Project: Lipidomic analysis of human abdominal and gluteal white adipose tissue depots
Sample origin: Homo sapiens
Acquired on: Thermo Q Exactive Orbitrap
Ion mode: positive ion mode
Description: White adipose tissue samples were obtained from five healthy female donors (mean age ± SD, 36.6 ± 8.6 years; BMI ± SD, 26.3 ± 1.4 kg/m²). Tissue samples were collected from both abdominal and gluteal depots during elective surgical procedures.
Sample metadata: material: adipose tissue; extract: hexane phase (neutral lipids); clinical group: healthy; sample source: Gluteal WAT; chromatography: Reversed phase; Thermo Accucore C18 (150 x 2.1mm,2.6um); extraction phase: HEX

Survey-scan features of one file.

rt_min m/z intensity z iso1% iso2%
17.93 773.6065 9.9e5 1 48 -
17.93 859.6809 6.2e5 1 62 -
17.93 803.7687 6.0e5 - - -
17.93 728.5169 4.9e5 - - -
17.93 941.7533 2.6e5 - - -
17.98 825.6390 1.4e6 1 52 22
17.98 418.2444 1.1e6 - - -
17.98 799.6250 9.9e5 1 56 26
17.98 965.7017 9.1e5 1 67 85
17.98 948.8538 7.7e5 1 45 -
17.98 851.6563 6.9e5 1 61 -
17.98 885.6944 6.7e5 1 53 -
17.98 778.6194 3.3e5 - - -
17.98 566.8892 2.8e5 - - -
17.98 959.6731 2.4e5 - - -
17.98 447.9049 2.4e5 - - -
17.98 540.4479 2.4e5 - - -
17.98 674.4109 1.6e5 - - -
18.02 776.7515 1.6e6 1 46 -
18.02 939.7412 8.7e5 - - -
18.02 973.8051 5.9e5 - - -
18.02 968.7011 4.8e5 - - -
18.02 747.5907 3.0e5 - - -
18.02 629.5550 2.8e5 - - -
18.02 436.3432 2.6e5 - - -
18.02 685.2045 2.5e5 - - -
18.02 294.9395 2.1e5 - - -
18.02 488.8737 1.7e5 - - -
18.06 937.8300 3.8e5 - - -
18.06 931.6537 2.9e5 - - -
18.06 646.3809 2.9e5 - - -
18.06 352.8981 2.7e5 - - -
18.06 634.8772 2.3e5 - - -
18.06 255.2323 2.1e5 - - -
18.06 532.4416 1.5e5 - - -
18.11 913.7256 1.3e6 1 49 -
18.11 941.6893 1.3e6 1 47 30
18.11 902.7211 9.6e5 - - -
18.11 877.6703 5.3e5 - - -
18.11 997.8012 3.7e5 - - -
